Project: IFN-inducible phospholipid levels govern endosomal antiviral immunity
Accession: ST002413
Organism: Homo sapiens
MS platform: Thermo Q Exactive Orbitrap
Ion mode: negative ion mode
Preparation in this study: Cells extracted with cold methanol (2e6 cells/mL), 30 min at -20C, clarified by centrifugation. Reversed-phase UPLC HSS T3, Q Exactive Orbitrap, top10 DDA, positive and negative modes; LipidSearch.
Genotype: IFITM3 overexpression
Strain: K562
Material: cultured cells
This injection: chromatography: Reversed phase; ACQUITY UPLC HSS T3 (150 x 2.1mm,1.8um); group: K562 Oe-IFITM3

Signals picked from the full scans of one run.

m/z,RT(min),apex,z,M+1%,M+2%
258.902,15.29,2.4e4,-,-,-
186.934,15.29,1.9e4,-,-,-
421.301,15.29,1.6e4,-,-,-
509.150,15.29,9.8e3,-,-,-
187.010,15.31,3.2e4,-,-,-
163.888,15.31,2.9e4,-,-,-
223.021,15.31,2.9e4,-,-,-
160.887,15.31,2.8e4,-,-,-
187.098,15.31,2.6e4,-,-,-
178.888,15.31,2.5e4,-,-,-
244.966,15.31,2.3e4,-,-,-
176.970,15.31,2.3e4,-,-,-
266.942,15.31,2.2e4,-,-,-
171.020,15.31,1.9e4,-,-,-
176.888,15.31,1.8e4,-,-,-
173.082,15.31,1.6e4,-,-,-
180.890,15.31,1.1e4,-,-,-
287.996,15.31,1.0e4,-,-,-
507.150,15.31,9.4e3,-,-,-
170.046,15.33,3.0e4,-,-,-
162.019,15.33,1.3e4,-,-,-
334.847,15.36,2.8e4,-,-,-
161.045,15.36,2.6e4,-,-,-
250.868,15.36,2.6e4,-,-,-
191.056,15.36,2.5e4,-,-,-
173.045,15.36,2.3e4,-,-,-
240.826,15.36,1.9e4,-,-,-
252.866,15.36,1.7e4,-,-,-
701.516,15.36,1.6e4,-,-,-
524.302,15.36,1.6e4,-,-,-
175.061,15.36,1.5e4,-,-,-
246.859,15.36,1.3e4,-,-,-
159.938,15.36,1.1e4,-,-,-
189.077,15.36,1.0e4,-,-,-
786.533,15.36,1.0e4,-,-,-
216.919,15.36,9.8e3,-,-,-
242.824,15.36,9.6e3,-,-,-
214.153,15.36,7.8e3,-,-,-
333.858,15.36,7.4e3,-,-,-
255.161,15.36,7.3e3,-,-,-
330.859,15.36,7.1e3,-,-,-
334.857,15.36,6.8e3,-,-,-
329.022,15.36,6.0e3,-,-,-
253.867,15.38,2.7e4,-,-,-
437.269,15.38,2.3e4,-,-,-
275.880,15.38,2.0e4,-,-,-
246.982,15.38,1.9e4,-,-,-
258.869,15.38,1.6e4,-,-,-
255.868,15.38,1.6e4,-,-,-
175.889,15.38,1.6e4,-,-,-
673.484,15.38,1.1e4,-,-,-
247.019,15.38,1.0e4,-,-,-
699.500,15.38,8.0e3,-,-,-
469.031,15.38,6.3e3,-,-,-
345.017,15.38,5.9e3,-,-,-
191.884,15.40,2.9e4,-,-,-
172.958,15.40,2.6e4,-,-,-
273.884,15.40,2.5e4,-,-,-
154.975,15.40,2.3e4,-,-,-
222.860,15.40,1.3e4,-,-,-
275.863,15.40,1.3e4,-,-,-
428.817,15.40,1.3e4,-,-,-
172.890,15.40,1.3e4,-,-,-
279.919,15.40,1.2e4,-,-,-
482.257,15.40,1.2e4,-,-,-
319.849,15.40,1.2e4,-,-,-
278.918,15.40,1.1e4,-,-,-
276.920,15.40,1.1e4,-,-,-
220.860,15.40,1.1e4,-,-,-
281.918,15.40,9.3e3,-,-,-
206.879,15.40,8.2e3,-,-,-
219.861,15.40,7.5e3,-,-,-
203.878,15.40,6.6e3,-,-,-
425.817,15.40,6.5e3,-,-,-
335.858,15.40,5.5e3,-,-,-
215.005,15.40,4.8e3,-,-,-
211.851,15.42,3.2e4,-,-,-
184.859,15.42,3.0e4,-,-,-
181.857,15.42,2.7e4,-,-,-
260.819,15.42,2.7e4,-,-,-
320.853,15.42,2.5e4,-,-,-
273.861,15.42,2.5e4,-,-,-
207.879,15.42,2.4e4,-,-,-
188.884,15.42,2.0e4,-,-,-
276.860,15.42,1.9e4,-,-,-
244.824,15.42,1.7e4,-,-,-
193.884,15.42,1.6e4,-,-,-
243.825,15.42,1.6e4,-,-,-
256.821,15.42,1.5e4,-,-,-
204.879,15.42,1.3e4,-,-,-
216.849,15.42,1.3e4,-,-,-
280.918,15.42,1.3e4,-,-,-
328.986,15.42,1.1e4,-,-,-
261.820,15.42,1.1e4,-,-,-
551.302,15.42,1.0e4,-,-,-
294.832,15.42,9.7e3,-,-,-
338.859,15.42,8.2e3,-,-,-
245.825,15.42,7.7e3,-,-,-
220.914,15.42,7.5e3,-,-,-
1465.972,15.42,5.1e3,-,-,-
